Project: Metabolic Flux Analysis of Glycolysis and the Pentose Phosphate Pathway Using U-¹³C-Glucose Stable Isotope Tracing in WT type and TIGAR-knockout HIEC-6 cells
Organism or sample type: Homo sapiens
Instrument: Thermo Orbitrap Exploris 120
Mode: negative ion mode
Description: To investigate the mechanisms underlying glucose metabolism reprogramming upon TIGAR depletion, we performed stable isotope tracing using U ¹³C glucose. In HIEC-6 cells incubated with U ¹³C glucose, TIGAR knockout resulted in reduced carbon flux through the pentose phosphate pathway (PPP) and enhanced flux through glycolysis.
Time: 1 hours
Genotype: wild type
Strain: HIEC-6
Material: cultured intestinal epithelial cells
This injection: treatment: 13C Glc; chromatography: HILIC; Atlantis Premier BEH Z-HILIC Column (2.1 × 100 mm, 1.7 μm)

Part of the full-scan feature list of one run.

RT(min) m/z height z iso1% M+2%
4.06 178.7608 5.6e5 - - -
4.06 387.0034 9.6e5 - - -
4.06 944.0373 1.0e6 - - -
4.06 140.9040 4.9e5 - - -
4.07 288.0135 1.3e6 - - -
4.07 990.0738 9.5e5 - - -
4.07 141.0120 1.4e6 - - -
4.07 550.9963 9.5e5 - - -
4.08 633.0075 1.5e6 - - -
4.08 469.0115 1.4e6 - - -
4.08 446.9817 8.6e5 - - -
4.08 469.0011 8.4e5 - - -
4.08 140.9990 6.6e5 - - -
4.08 632.9910 6.5e5 - - -
4.09 921.0488 1.1e6 - - -
4.09 308.0308 9.6e5 - - -
4.09 470.0214 8.7e5 - - -
4.09 124.0016 7.4e5 - - -
4.09 137.7590 6.1e5 - - -
4.10 388.0214 5.8e5 - - -
4.10 982.3655 4.4e5 - - -
4.10 551.0098 1.7e6 - - -
4.11 178.7609 4.9e5 - - -
4.12 223.0271 1.1e6 - - -
4.12 591.0241 7.0e5 - - -
4.12 223.0127 1.0e6 - - -
4.12 1003.5533 8.8e5 - - -
4.12 114.9493 7.6e5 - - -
4.12 607.1159 6.0e5 - - -
4.13 856.0783 1.3e6 - - -
4.13 119.0543 7.2e5 - - -
4.13 551.0097 1.2e6 - - -
4.13 932.0267 1.1e6 - - -
4.13 282.9759 9.6e5 - - -
4.13 141.0254 4.9e5 - - -
4.14 282.0571 1.5e6 - - -
4.14 480.0006 7.3e5 - - -
4.14 809.9956 4.3e5 - - -
4.14 469.0115 1.1e6 - - -
4.14 223.0128 1.0e6 - - -
